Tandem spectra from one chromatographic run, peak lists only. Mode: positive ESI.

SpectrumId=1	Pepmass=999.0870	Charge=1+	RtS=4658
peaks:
982.1966 <1000>
981.1727 <531>
970.3510 <52>
969.2573 <145>
964.1453 <317>
963.3614 <72>
953.3692 <36>
942.2250 <29>
938.2527 <33>
928.0844 <29>
925.2841 <48>
898.2122 <23>
814.4256 <28>
799.9222 <31>
732.0965 <39>
730.9952 <53>
730.0558 <85>
716.0938 <31>
701.6497 <67>
688.8349 <23>
674.7045 <25>
649.8610 <24>
646.9476 <27>
644.8688 <24>
631.7295 <33>
606.7452 <24>
605.7672 <28>
603.7361 <20>
590.8171 <55>
585.9398 <25>
422.4762 <24>
309.3524 <35>

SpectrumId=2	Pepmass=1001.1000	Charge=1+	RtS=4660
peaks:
985.6639 <25>
984.1097 <1000>
983.0965 <393>
974.1904 <27>
971.2675 <53>
966.1061 <108>
965.4072 <36>
963.2462 <43>
945.0959 <24>
941.1685 <38>
926.2648 <30>
880.7520 <28>
852.2552 <28>
813.0720 <24>
801.8713 <22>
758.8572 <22>
748.7357 <25>
745.0349 <46>
731.7796 <34>
661.0092 <24>
655.7692 <35>
645.6804 <51>
607.8352 <30>
606.7734 <38>
605.2083 <23>
590.6909 <44>
578.9373 <29>
298.0061 <27>

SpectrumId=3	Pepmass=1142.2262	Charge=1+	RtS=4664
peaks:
1133.2977 <22>
1125.3811 <1000>
1124.3733 <145>
1123.3705 <63>
1108.6763 <23>
1107.3763 <484>
1095.3557 <20>
1089.4170 <85>
1086.4006 <55>
1070.2964 <23>
1067.3364 <28>
1063.4747 <31>
1051.3170 <22>
1040.2557 <21>
1030.2808 <21>
933.1588 <22>
911.7673 <26>
818.0295 <28>
774.0223 <23>
765.0229 <23>
591.5468 <28>
549.7653 <31>
500.4724 <28>
388.3316 <23>
378.8265 <23>
297.1543 <20>

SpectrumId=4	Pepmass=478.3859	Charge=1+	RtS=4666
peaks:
461.8882 <45>
461.2280 <427>
460.2677 <1000>
449.4904 <51>
447.2972 <47>
446.4376 <75>
444.3799 <42>
436.4133 <39>
433.4268 <236>
422.4167 <73>
421.3425 <46>
420.4381 <90>
419.4267 <74>
418.2802 <95>
415.4281 <76>
408.4487 <94>
405.3807 <41>
402.4810 <81>
388.2686 <52>
380.2628 <44>
377.4073 <52>
375.3325 <64>
373.3355 <48>
366.4301 <99>
331.3181 <61>
317.0893 <40>
309.2861 <76>
291.2115 <107>
263.1690 <92>
239.1483 <76>
235.2155 <37>
227.0909 <101>
167.9693 <146>
151.0641 <86>
142.0781 <61>
141.1370 <38>

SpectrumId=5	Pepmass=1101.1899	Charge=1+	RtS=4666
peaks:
1101.1755 <1000>
1085.0206 <236>
972.9741 <289>
778.3995 <283>
734.5892 <219>
684.5228 <244>
673.5501 <256>
539.0484 <297>
503.0654 <228>
216.0405 <239>
201.1255 <701>
168.1596 <242>
149.1314 <231>
147.9138 <249>
126.0225 <231>

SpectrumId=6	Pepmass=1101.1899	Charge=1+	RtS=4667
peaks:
1084.2582 <1000>
1083.6038 <109>
1066.3381 <28>
1048.2902 <21>

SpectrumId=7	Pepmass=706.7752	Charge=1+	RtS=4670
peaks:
662.8470 <46>
618.7715 <53>
595.7620 <33>
594.6860 <241>
579.6514 <28>
578.6918 <223>
577.7477 <190>
576.6885 <1000>
552.7340 <37>
548.6534 <154>
538.7094 <104>
510.6193 <48>
339.4001 <41>
338.3807 <637>
324.3450 <46>
300.3665 <44>
283.3509 <28>
282.2961 <380>
270.3309 <26>
268.2987 <33>

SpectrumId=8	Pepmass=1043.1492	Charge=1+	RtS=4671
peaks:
1026.2131 <1000>
1025.4203 <223>
1024.6208 <60>
1016.0569 <35>
1013.4686 <31>
1011.3413 <83>
1008.3246 <83>
999.2919 <57>
983.1797 <55>
945.2667 <49>
913.4785 <24>
887.8297 <55>
840.0436 <22>
790.9345 <31>
787.1844 <41>
746.9464 <25>
721.1731 <28>
718.6258 <40>
715.8791 <35>
619.5095 <26>
326.3877 <20>
300.2102 <22>
211.1929 <31>

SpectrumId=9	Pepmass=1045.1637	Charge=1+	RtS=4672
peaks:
1028.1896 <1000>
1027.1292 <461>
1015.3389 <35>
1014.0112 <29>
1013.2284 <35>
1010.3211 <53>
1009.1993 <56>
1007.4323 <26>
1002.9297 <46>
1002.2645 <27>
992.7319 <65>
985.8365 <33>
985.1691 <101>
929.3450 <45>
920.0005 <30>
899.2164 <40>
865.9478 <51>
861.1083 <26>
824.0168 <40>
804.9756 <26>
795.9391 <47>
788.8353 <28>
777.2189 <48>
747.0039 <31>
743.7375 <41>
717.5928 <73>
695.8599 <39>
679.3616 <28>
610.3684 <30>
605.5148 <40>
596.6160 <27>
452.1441 <52>
449.6741 <28>
396.4237 <28>
245.2664 <30>
227.2766 <32>

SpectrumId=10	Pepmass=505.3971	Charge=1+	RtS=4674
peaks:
496.9640 <321>
489.7614 <84>
488.7088 <489>
487.4774 <1000>
474.3522 <95>
463.2904 <100>
447.2900 <134>
445.2733 <81>
444.5434 <150>
443.4677 <126>
421.4490 <147>
417.1036 <126>
411.1815 <82>
405.2626 <110>
393.0946 <132>
392.1210 <66>
391.2083 <87>
370.4068 <58>
359.3195 <83>
351.3282 <63>
345.0851 <69>
311.1876 <116>
301.1368 <186>
299.0055 <128>
295.1563 <82>
283.2722 <79>
253.0791 <128>
251.0410 <143>
249.1745 <187>
237.1982 <107>
235.2542 <82>
232.0911 <150>
209.9565 <90>
205.1021 <111>
137.1616 <104>
109.1365 <96>

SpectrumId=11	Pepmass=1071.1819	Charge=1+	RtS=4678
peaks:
1055.1769 <50>
1054.3110 <1000>
1053.4907 <519>
1052.6971 <256>
1051.4312 <31>
1045.2467 <36>
1041.6121 <29>
1039.3729 <29>
1036.2853 <102>
1035.3638 <113>
1033.2803 <32>
1031.2974 <25>
1028.6702 <29>
1013.2776 <27>
1009.1318 <38>
977.4417 <27>
970.2191 <35>
966.1735 <36>
957.1594 <31>
880.2821 <25>
847.3871 <23>
831.9272 <50>
826.1186 <29>
799.2202 <58>
786.1269 <29>
777.3063 <29>
775.6985 <26>
747.0270 <31>
715.8796 <72>
630.7130 <45>
602.9413 <23>
589.8533 <25>
576.4294 <43>
370.3544 <106>
300.2671 <33>
266.8301 <24>

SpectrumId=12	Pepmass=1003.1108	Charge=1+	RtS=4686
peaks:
986.2395 <647>
985.5359 <1000>
979.5295 <110>
972.2054 <58>
971.3026 <134>
968.2174 <238>
957.2113 <74>
947.3517 <71>
945.0894 <87>
926.2130 <101>
902.7269 <86>
849.0096 <46>
844.7916 <66>
821.9695 <82>
809.9499 <91>
806.8636 <101>
774.7848 <57>
734.0790 <71>
719.8275 <212>
706.0373 <86>
703.8952 <120>
701.6194 <74>
692.0342 <77>
655.8544 <54>
648.9584 <61>
632.8380 <58>
616.7174 <52>
607.8307 <181>
604.6133 <67>
595.2107 <88>
535.7837 <49>
532.8524 <71>
531.4440 <56>
480.6996 <51>
424.3141 <46>
413.4981 <79>

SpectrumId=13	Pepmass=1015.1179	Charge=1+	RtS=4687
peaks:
998.2421 <1000>
997.1896 <578>
992.2912 <62>
985.3903 <129>
981.4995 <55>
980.1628 <138>
979.1032 <103>
978.0928 <57>
962.3239 <50>
956.2611 <48>
954.8855 <50>
927.3382 <61>
925.2647 <50>
922.2374 <49>
861.9083 <77>
832.7823 <45>
804.9383 <47>
760.1071 <103>
731.1980 <89>
721.6758 <47>
715.8568 <179>
713.7370 <45>
703.8326 <43>
687.4135 <74>
685.9352 <43>
659.7305 <84>
658.6841 <58>
616.8383 <54>
601.7454 <57>
518.5701 <49>
512.2889 <80>
479.2180 <60>
475.5170 <102>
435.3123 <51>
337.9939 <138>
282.7281 <95>

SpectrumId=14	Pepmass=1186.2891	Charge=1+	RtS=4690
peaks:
1170.3035 <123>
1169.3375 <1000>
1155.2275 <22>
1152.4587 <107>
1151.7310 <96>
1150.8094 <48>
1145.2754 <25>
1144.5281 <51>
1134.5457 <63>
1132.3290 <68>
1131.7041 <110>
1127.3729 <49>
1111.3943 <23>
1030.2869 <26>
992.2739 <33>
979.2228 <22>
956.1399 <31>
933.0861 <33>
931.0563 <28>
828.8762 <23>
809.6752 <37>
683.1123 <41>
638.0567 <34>
607.9094 <23>
583.6921 <38>
566.4912 <21>
537.4818 <36>
396.3273 <26>
325.3303 <38>

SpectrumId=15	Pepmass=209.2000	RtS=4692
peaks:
191.0266 <711>
167.0631 <521>
149.0073 <1000>
139.1664 <167>

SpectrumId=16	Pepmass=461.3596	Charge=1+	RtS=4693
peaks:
403.3073 <50>
321.2088 <349>
307.2387 <469>
303.1204 <814>
289.1484 <1000>
167.1353 <35>
155.0963 <716>
149.0717 <59>
141.1072 <859>
113.1056 <80>

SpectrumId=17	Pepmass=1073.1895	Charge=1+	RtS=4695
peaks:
1057.0746 <29>
1056.3043 <1000>
1055.5898 <421>
1054.5922 <159>
1052.2657 <34>
1037.6169 <31>
989.1245 <36>
952.4009 <21>
947.4437 <25>
817.8475 <21>
652.0652 <21>
540.5336 <39>
252.9407 <20>
209.2145 <20>

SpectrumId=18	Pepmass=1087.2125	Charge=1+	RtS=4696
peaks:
1087.2122 <1000>
1070.2468 <479>
1069.1733 <295>
1055.6919 <64>
1054.7224 <86>
1052.2062 <97>
1051.1731 <26>
1041.9882 <30>
1031.1917 <25>
1027.7388 <80>
1017.4030 <41>
1005.2937 <23>
1001.2856 <42>
962.6242 <30>
960.9399 <26>
932.1693 <25>
852.1273 <23>
833.9123 <35>
831.9301 <36>
813.4895 <26>
787.0256 <29>
764.9571 <41>
753.3740 <34>
737.6961 <30>
675.8831 <27>
661.8047 <32>
660.9240 <29>
620.6292 <24>
565.6271 <27>
562.9050 <26>
477.4014 <35>
431.3898 <35>
424.3179 <38>
362.6799 <24>
286.0188 <29>
257.2711 <37>

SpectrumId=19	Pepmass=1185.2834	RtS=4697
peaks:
1183.3131 <216>
1168.4897 <525>
1167.3024 <1000>
1157.3550 <92>
1153.1936 <68>
1150.3656 <232>
1149.4972 <103>
1146.2699 <78>
1143.2836 <172>
1139.4862 <81>
1132.4537 <123>
1130.1946 <216>
1127.4354 <75>
1122.0121 <96>
1101.3846 <145>
1081.2719 <80>
1074.1028 <107>
1072.1857 <69>
888.2274 <82>
886.0978 <80>
874.3329 <75>
860.3757 <78>
849.8710 <76>
828.5880 <98>
823.9354 <69>
766.8398 <70>
755.8326 <164>
703.3386 <120>
693.8311 <72>
624.4879 <74>
577.8259 <91>
528.7024 <139>
485.5507 <114>
429.4227 <72>
309.3498 <96>
239.1748 <73>

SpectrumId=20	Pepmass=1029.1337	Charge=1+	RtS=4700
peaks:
1012.3787 <1000>
1011.7508 <240>
1011.0897 <262>
1009.6598 <28>
908.0023 <22>
690.9506 <33>
365.4317 <30>
336.7454 <29>
294.7831 <24>

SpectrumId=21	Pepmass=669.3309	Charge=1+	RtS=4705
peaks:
660.5082 <31>
652.4405 <1000>
651.5554 <226>
650.7230 <116>
613.8066 <24>
611.8293 <24>
570.0191 <27>
552.8095 <312>
550.8436 <22>
484.9278 <24>
340.0276 <301>
311.3254 <70>
295.3394 <864>
284.3178 <20>
270.3089 <46>

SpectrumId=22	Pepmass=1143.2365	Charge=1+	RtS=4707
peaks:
1127.4225 <1000>
1126.5400 <111>
1109.7162 <22>
1089.2678 <24>
1086.1842 <38>
1058.3414 <28>
985.2798 <26>
935.9565 <26>
892.7368 <22>
595.7650 <21>

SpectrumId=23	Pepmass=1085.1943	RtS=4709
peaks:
1068.2062 <1000>
1067.1515 <581>
1065.3326 <21>
1055.2969 <67>
1050.1904 <158>
1039.6580 <30>
1035.2563 <21>
1032.3004 <28>
1027.5242 <33>
1025.2620 <48>
1022.3370 <23>
1012.3740 <27>
992.1902 <31>
983.3466 <22>
937.6481 <21>
911.2896 <37>
889.1004 <24>
847.4216 <34>
832.9628 <33>
828.7706 <23>
815.2503 <30>
758.3309 <29>
698.8616 <31>
688.0693 <21>
667.3478 <22>
636.6934 <21>
544.7892 <31>
425.6577 <44>
356.1964 <25>
342.3116 <29>
335.4161 <31>

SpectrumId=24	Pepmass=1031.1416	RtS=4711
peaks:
1014.7689 <142>
1014.0729 <1000>
1012.9039 <188>
1011.1450 <34>
1003.0393 <37>
999.3648 <95>
987.4079 <36>
985.3635 <83>
974.0229 <82>
972.7947 <45>
958.2885 <31>
927.0686 <34>
921.2710 <39>
877.3762 <42>
872.9826 <69>
846.0532 <34>
833.1496 <29>
830.7907 <32>
796.6046 <30>
765.6135 <33>
763.8553 <81>
740.9841 <39>
722.8881 <44>
708.6689 <57>
700.6030 <31>
611.5595 <60>
608.7366 <46>
547.7256 <32>
480.6831 <52>
414.5063 <34>
406.4256 <43>
403.4561 <36>
357.2954 <30>
300.3715 <33>
225.8889 <71>
197.1431 <84>

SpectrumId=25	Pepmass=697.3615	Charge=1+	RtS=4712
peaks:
680.3717 <1000>
678.9809 <190>
661.8546 <22>
639.5505 <39>
637.5278 <29>
634.5917 <34>
610.4440 <26>
580.7946 <224>
566.8342 <34>
552.8804 <33>
550.6241 <26>
542.5112 <23>
366.3510 <39>
340.1011 <244>
305.3546 <163>
227.2134 <58>
201.2103 <21>
179.1081 <37>
137.1338 <36>

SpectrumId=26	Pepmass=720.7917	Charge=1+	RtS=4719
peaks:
633.7784 <60>
632.7679 <168>
594.6506 <22>
566.6505 <1000>
356.3980 <26>
352.4377 <25>
339.3828 <33>
338.3960 <204>

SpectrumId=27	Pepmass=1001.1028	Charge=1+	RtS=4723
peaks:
984.1581 <1000>
983.0859 <433>
966.3116 <35>
955.0453 <34>
941.5044 <20>
908.8903 <46>
886.1208 <28>
874.1378 <26>
847.1055 <36>
773.2840 <31>
744.8651 <27>
717.8109 <25>
704.0182 <24>
690.2256 <44>
646.9543 <23>
408.2803 <56>
298.2587 <26>

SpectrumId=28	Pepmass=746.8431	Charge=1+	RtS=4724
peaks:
747.1131 <6>
746.8437 <1000>
746.6169 <6>
746.5530 <6>
746.4998 <7>
746.4324 <5>
746.3759 <5>

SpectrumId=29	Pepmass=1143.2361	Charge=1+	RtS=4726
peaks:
1126.3536 <1000>
1125.4934 <110>
891.8110 <33>
859.1003 <23>

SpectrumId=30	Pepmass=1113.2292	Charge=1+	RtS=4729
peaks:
1096.3015 <1000>
1095.4347 <706>
1094.7610 <124>
1093.2034 <34>
1081.7715 <30>
1078.2537 <108>
1077.3804 <50>
1075.4918 <36>
1069.2188 <40>
1063.0111 <70>
1057.3597 <33>
1006.3093 <117>
987.0995 <35>
978.3753 <51>
954.9489 <32>
945.9408 <34>
857.0537 <35>
838.3170 <34>
818.0970 <64>
789.0354 <102>
776.8409 <42>
746.6016 <39>
690.7475 <55>
687.9392 <34>
661.9027 <33>
623.0080 <62>
605.7699 <54>
601.6061 <40>
587.6700 <50>
538.6895 <32>
477.5669 <54>
365.3034 <54>
323.1003 <30>
300.3273 <31>
281.3286 <40>
267.3367 <48>

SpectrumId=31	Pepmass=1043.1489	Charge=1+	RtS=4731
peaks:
1026.2837 <1000>
1025.3408 <567>
1013.2683 <50>
1008.3232 <60>
1004.9406 <28>
984.5632 <20>
983.2527 <21>
899.1732 <22>
856.8471 <27>
788.1673 <34>
786.9432 <28>
732.0335 <67>
718.8994 <32>
715.7369 <40>
702.9216 <43>
687.8043 <34>
658.7929 <28>
547.8284 <40>
531.9224 <26>
505.8958 <23>

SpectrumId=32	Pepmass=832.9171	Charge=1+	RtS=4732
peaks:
832.9195 <226>
744.8253 <36>
702.7742 <24>
576.6440 <24>
338.3765 <391>
328.3561 <48>
300.3246 <1000>
282.3148 <27>
184.0725 <748>

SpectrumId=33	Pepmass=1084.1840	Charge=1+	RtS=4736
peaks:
1075.2513 <31>
1067.3192 <1000>
1066.5707 <621>
1052.4663 <35>
1050.6177 <63>
1049.3374 <197>
1048.5094 <106>
1047.7067 <35>
1041.7323 <71>
1040.2236 <33>
1028.2534 <37>
1026.3818 <30>
1024.3290 <49>
1010.1896 <65>
986.4382 <116>
983.2667 <69>
978.9678 <32>
971.2538 <47>
885.3025 <39>
846.1074 <32>
844.0292 <28>
841.0161 <43>
831.7942 <86>
831.1448 <46>
815.1978 <48>
804.3522 <31>
801.9456 <31>
791.1420 <31>
784.8912 <55>
732.0719 <45>
726.0078 <42>
687.8404 <43>
646.7639 <29>
500.1935 <50>
445.8104 <28>
363.4392 <34>

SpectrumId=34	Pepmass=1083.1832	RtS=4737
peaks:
1073.6133 <31>
1066.2738 <1000>
1065.2548 <499>
1055.1982 <31>
1054.3945 <40>
1053.1975 <102>
1048.2607 <252>
1047.3289 <63>
1027.2894 <25>
1026.2377 <47>
1025.1954 <34>
1024.4867 <36>
1013.5126 <32>
999.1926 <48>
985.2636 <130>
943.1783 <52>
885.5606 <25>
884.1086 <25>
873.0687 <28>
827.3823 <31>
818.2540 <22>
815.1817 <35>
786.0934 <32>
744.8116 <34>
743.9984 <35>
740.9749 <39>
714.9569 <28>
689.3610 <25>
687.9327 <33>
670.9479 <21>
669.6641 <21>
649.5286 <21>
561.5234 <55>
533.6368 <52>
506.2554 <65>
477.3151 <24>

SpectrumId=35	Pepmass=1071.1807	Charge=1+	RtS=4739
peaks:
1054.2363 <1000>
1053.3160 <260>
1052.5074 <42>
1025.3561 <21>
787.0859 <26>

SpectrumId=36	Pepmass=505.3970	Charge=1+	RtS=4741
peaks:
497.2139 <399>
488.4579 <495>
487.4958 <1000>
478.4863 <231>
477.7586 <73>
471.5341 <70>
461.1944 <172>
460.5396 <94>
453.3352 <50>
447.4372 <190>
446.3584 <162>
445.5091 <108>
429.4347 <76>
420.4644 <128>
407.2533 <128>
375.4539 <43>
367.4482 <81>
360.9727 <83>
345.1311 <73>
339.0258 <127>
337.9119 <58>
337.2133 <44>
323.3239 <54>
317.0412 <118>
283.1706 <103>
268.2231 <50>
235.2771 <74>
221.2782 <58>
209.1268 <99>
197.1903 <43>
191.1785 <107>
182.1011 <67>
181.1185 <76>
175.1064 <77>
173.1668 <123>
136.9568 <126>

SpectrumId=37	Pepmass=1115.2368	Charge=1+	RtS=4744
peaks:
1099.0543 <28>
1098.2488 <1000>
1097.3805 <424>
1060.4580 <57>
1059.1312 <73>
1058.2672 <35>
1027.7736 <40>
1022.2645 <21>
863.7252 <37>
862.7402 <38>
852.0075 <29>
730.7473 <23>
677.7492 <27>
602.9696 <31>
538.1085 <28>
536.3627 <24>
481.5367 <22>
379.6812 <22>
341.4003 <23>
309.2545 <23>
285.3420 <21>
282.3523 <22>
281.2959 <23>

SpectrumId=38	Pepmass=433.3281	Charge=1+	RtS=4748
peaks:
416.3038 <50>
415.3548 <93>
391.3403 <35>
375.4020 <52>
373.0262 <23>
322.9367 <82>
321.8130 <21>
320.8571 <140>
307.2283 <265>
293.2296 <322>
289.1060 <1000>
275.1929 <921>
273.1535 <21>
149.0402 <226>
141.1085 <866>
99.1226 <232>
85.1082 <490>

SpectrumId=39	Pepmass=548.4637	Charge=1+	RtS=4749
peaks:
532.4462 <240>
531.4842 <821>
530.6075 <1000>
522.3425 <52>
520.4675 <169>
513.4781 <198>
512.8250 <111>
507.3440 <67>
503.4879 <133>
490.3338 <994>
485.5097 <59>
475.6703 <108>
472.5227 <62>
471.5392 <79>
464.4660 <143>
463.4993 <62>
462.5034 <168>
455.4491 <91>
447.7464 <52>
436.8629 <148>
430.3529 <76>
420.1917 <66>
418.3166 <86>
403.2843 <53>
401.2807 <137>
355.8866 <95>
319.3365 <81>
310.3678 <71>
308.3594 <168>
306.3040 <145>
305.2954 <158>
280.8837 <86>
270.2652 <72>
261.3193 <68>
248.8336 <51>
181.1108 <72>

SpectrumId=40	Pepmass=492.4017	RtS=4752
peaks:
492.4088 <1000>
484.4963 <32>
483.8687 <40>
475.3830 <100>
474.4555 <420>
450.2850 <16>
447.4245 <228>
437.2024 <20>
436.3221 <33>
435.6669 <29>
434.3575 <206>
433.2729 <30>
432.4518 <57>
422.9315 <52>
420.2978 <19>
404.0235 <16>
403.4165 <22>
398.4489 <25>
394.4156 <29>
362.2819 <41>
361.6642 <24>
347.3466 <38>
345.2999 <23>
337.1537 <27>
335.6773 <26>
309.2331 <23>
271.2289 <21>
270.3088 <40>
216.0705 <21>
185.2097 <46>
178.2203 <22>
176.0959 <19>
157.1341 <20>
155.1672 <23>
124.1093 <55>
123.1632 <42>

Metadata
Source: Homo sapiens
Instrument: LTQ Orbitrap Velos
Treatment: icMERS-CoV infection
Time: 48 h
Extract: MPLEx chloroform phase (lipids)
Material: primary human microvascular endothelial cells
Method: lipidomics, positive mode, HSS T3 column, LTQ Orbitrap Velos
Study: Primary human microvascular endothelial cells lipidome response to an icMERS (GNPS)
